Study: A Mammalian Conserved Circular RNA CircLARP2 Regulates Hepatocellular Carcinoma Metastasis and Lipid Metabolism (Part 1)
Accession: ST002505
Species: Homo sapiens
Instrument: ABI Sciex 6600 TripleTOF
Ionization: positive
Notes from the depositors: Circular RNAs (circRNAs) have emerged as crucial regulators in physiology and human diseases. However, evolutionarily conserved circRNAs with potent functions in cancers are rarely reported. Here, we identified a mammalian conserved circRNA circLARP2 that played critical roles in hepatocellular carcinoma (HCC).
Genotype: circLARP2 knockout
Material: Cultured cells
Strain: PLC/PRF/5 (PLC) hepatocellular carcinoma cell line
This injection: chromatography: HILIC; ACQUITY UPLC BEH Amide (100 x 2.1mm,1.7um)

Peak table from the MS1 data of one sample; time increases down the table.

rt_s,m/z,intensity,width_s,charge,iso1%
994,1497.0495,5.0e6,9,1,74
994,1408.0073,4.1e6,9,1,62
994,722.6430,3.5e6,5,1,45
994,862.7052,3.2e6,6,-,-
994,694.6119,3.2e6,6,1,47
994,998.8139,2.8e6,5,1,62
995,1437.9742,1.3e7,9,1,93
995,561.4867,7.6e6,17,1,39
995,970.7837,3.4e6,5,1,65
995,1411.9586,3.2e6,8,1,80
995,1502.0014,2.1e6,7,1,76
995,944.7688,1.9e6,7,-,-
996,823.6768,2.3e6,13,1,61
997,760.5832,2.3e7,57,1,42
997,520.5079,2.1e7,6,1,39
997,844.7369,2.0e7,20,1,62
997,786.5991,1.1e7,36,1,46
997,1463.9876,6.1e6,8,1,107
997,788.6138,5.1e6,58,-,-
997,1042.8387,4.6e6,7,1,63
997,587.5021,4.6e6,8,1,39
997,1487.0654,3.3e6,12,1,76
997,615.5337,3.1e6,8,-,-
997,502.4976,1.9e6,5,1,33
998,1442.0088,2.0e7,7,1,93
998,744.6485,1.5e7,6,1,54
998,1459.0348,1.5e7,8,1,83
998,732.5519,6.4e6,16,1,52
998,367.3352,5.9e6,5,1,26
998,758.5680,4.3e6,7,1,48
998,264.2680,4.3e6,6,1,19
998,385.3458,2.6e6,6,1,35
998,747.6079,2.0e6,23,-,-
998,849.6931,2.0e6,6,1,64
998,764.7476,2.1e6,6,1,66
999,868.7370,1.2e7,6,1,63
999,786.6735,1.1e7,5,1,50
999,778.7628,4.6e6,5,1,50
999,518.4923,3.9e6,6,1,39
999,899.7096,3.4e6,5,1,49
999,763.5978,2.5e6,6,1,54
999,1468.0320,2.5e6,7,-,-
999,649.5176,2.3e6,11,1,37
999,373.2728,2.2e6,5,-,-
999,925.7259,2.2e6,5,1,77
1000,920.7682,2.9e7,7,1,68
1000,948.7988,2.2e7,7,1,63
1000,804.7784,9.6e6,5,1,58
1000,754.6900,4.9e6,6,1,57
1000,546.5234,3.4e6,5,1,48
1000,785.6592,2.4e6,6,-,-
1000,811.6769,2.3e6,7,1,36
1000,1485.0503,2.0e6,8,1,86
1000,1470.0340,1.9e6,4,-,-
1001,780.7058,1.9e7,7,1,54
1001,808.7354,1.7e7,7,1,53
1001,509.4555,2.1e6,10,1,42
1001,1473.9635,1.9e6,5,-,-
1002,535.4710,5.2e6,9,1,39
1002,507.4399,2.5e6,8,1,37
1002,834.7519,1.9e7,9,1,56
1002,1277.3515,3.3e6,6,1,102
1002,1400.9641,3.0e6,12,-,-
1002,1276.3520,2.5e6,7,-,-
1003,806.7214,2.7e7,8,1,54
1003,1425.9735,1.4e7,10,1,84
1003,561.5566,1.2e7,6,1,40
1003,1395.0037,7.2e6,9,1,78
1003,953.8198,3.3e6,14,-,-
1003,752.7475,2.0e6,6,-,-
1004,1049.8964,2.6e7,10,1,76
1004,369.3508,2.0e7,12,1,33
1004,997.8649,1.8e7,7,1,71
1004,1377.9775,1.1e7,9,1,92
1004,1075.9121,9.2e6,10,1,69
1004,716.6171,7.1e6,5,1,49
1004,974.8139,6.3e6,9,1,58
1004,978.8329,3.6e6,14,-,-
1004,1467.9534,2.7e6,7,1,59
1005,832.7370,1.7e7,10,1,63
1005,860.7680,1.1e7,11,1,57
1005,946.7839,1.1e7,8,1,68
1005,1531.1280,2.2e6,9,1,52
1006,383.3299,3.2e6,7,1,24
1007,1501.0813,1.3e7,8,1,88
1008,1478.0007,2.0e7,8,1,100
1008,597.4864,1.9e6,14,-,-
1009,952.8154,7.0e6,14,-,-
1009,409.3818,3.8e6,5,1,35
1009,972.7996,2.8e6,15,1,91
1009,979.8362,2.6e6,14,-,-
1009,899.7859,1.3e7,7,-,-
1009,858.7528,9.3e6,17,1,60
1009,926.8023,6.7e6,10,1,37
1009,887.7879,3.5e6,7,-,-
1010,980.8001,5.0e6,4,1,61
1010,978.7831,2.9e6,4,1,84
1010,875.7100,2.5e6,6,1,59
1010,1006.8184,2.0e6,4,1,79
1011,952.7725,7.5e6,5,1,68
1011,695.5019,6.3e6,5,1,45
1011,1482.0392,5.8e6,8,1,92
1011,778.7629,5.6e6,5,1,54
1011,786.7680,4.5e6,5,1,53
1011,936.7965,4.4e6,6,1,61
1011,1499.0660,4.3e6,9,1,95
1011,804.7780,4.1e6,5,1,54
1011,717.6738,2.7e6,6,1,42
1011,882.7542,2.4e6,12,1,63
1011,279.2312,1.9e6,202,-,-
1012,1418.0070,9.0e6,9,-,-
1012,908.7685,8.6e6,5,1,61
1012,934.7841,7.1e6,5,1,59
1012,1063.9118,6.5e6,9,1,67
1012,1391.9914,3.3e6,8,1,79
1012,752.7109,2.6e6,6,1,48
1012,962.8141,2.3e6,5,1,79
1012,453.4292,2.1e6,6,1,34
1012,998.8143,2.0e6,13,-,-
1013,1445.0255,1.6e7,9,-,-
1013,1436.0384,5.6e6,9,1,45
1013,1439.9896,2.7e6,10,1,75
1013,1410.0216,2.2e6,7,-,-
1014,589.5177,1.9e7,8,-,-
1014,1461.0500,1.3e7,16,1,90
1014,773.6609,7.3e6,6,1,44
1014,1467.0096,3.7e6,10,1,52
1014,1011.8806,3.4e6,9,1,92
1014,617.5486,3.2e6,9,-,-
1014,1489.0797,1.9e6,11,1,83
1015,799.6766,3.1e7,7,1,53
1015,904.8305,9.4e6,6,1,64
1015,841.6665,8.7e6,7,1,64
1015,878.8138,7.8e6,5,1,60
1015,890.8149,7.3e6,8,1,72
1015,1037.8959,7.2e6,10,1,71
1015,864.7991,5.5e6,5,1,70
1015,803.7098,4.4e6,6,1,55
1015,1597.4250,3.3e6,4,1,95
1015,1602.3818,2.4e6,5,1,121
1015,1623.4404,2.3e6,4,1,121
1015,1444.0234,1.6e7,9,-,-
1015,815.6505,7.0e6,7,1,43
1015,1470.0403,3.3e6,8,-,-
1015,1628.3977,2.7e6,6,1,120
1015,928.7415,2.3e6,7,-,-
1016,1466.0042,4.6e6,9,-,-
1016,1352.3695,3.8e6,4,1,78
1016,829.7256,3.4e6,10,-,-
1016,1350.3687,2.6e6,5,1,106
1016,1654.4094,2.1e6,4,1,118
1017,867.6821,6.9e6,8,1,52
1017,901.7239,2.8e6,10,1,88
1017,1487.0652,2.4e6,7,-,-
1017,256.2628,1.8e6,21,-,-
1018,851.7080,3.0e7,8,1,64
1019,982.8182,4.0e6,6,1,62
1019,609.5229,2.9e6,6,1,51
1019,893.6978,2.7e6,7,1,79
1019,830.7288,2.1e6,10,-,-
1020,573.4865,2.5e7,9,1,39
1020,877.7241,1.3e7,16,1,72
1020,954.7909,9.9e6,4,1,73
1020,930.8455,4.7e6,11,1,59
1020,697.5172,2.3e6,4,-,-
1021,1427.9903,8.6e6,11,1,91
1021,746.8456,4.4e6,5,1,73
1021,217.1065,2.3e6,113,-,-
1021,855.7417,3.6e6,9,1,81
1022,1406.0080,3.0e7,8,1,86
1022,1449.0498,2.4e7,8,1,79
1022,1423.0347,1.9e7,8,1,94
1022,520.5078,1.4e7,5,1,38
1022,910.7840,1.0e7,8,1,81
1022,1480.0195,9.4e6,10,1,86
1022,884.7680,8.5e6,11,1,62
1022,1455.0089,7.1e6,11,-,-
1022,879.7296,2.9e6,7,1,29
1022,671.5026,2.7e6,5,1,48
1022,939.8170,2.3e6,8,-,-
1022,548.5388,2.1e6,5,-,-
1022,956.8612,2.1e6,9,1,75
1022,942.8473,2.0e6,8,1,54
1022,804.7787,1.8e6,4,-,-
1023,599.5021,1.1e7,8,1,39
1023,881.7591,3.8e6,9,-,-
1023,264.2680,3.6e6,6,1,22
1023,269.2105,2.4e6,45,-,-
1023,649.5173,9.3e6,6,1,50
1023,623.5015,7.3e6,6,1,47
1023,1411.1992,4.8e6,4,1,109
1023,1504.1027,3.0e6,8,1,40
1023,906.7587,2.8e6,3,-,-
1023,735.5455,2.6e6,4,1,47
1023,259.2414,1.9e6,4,-,-
1024,976.8310,3.1e7,7,1,72
1024,719.5722,2.9e7,5,1,59
1024,931.7497,1.6e7,5,1,67
1024,927.7401,1.2e7,6,1,64
1024,953.7564,9.1e6,5,1,53
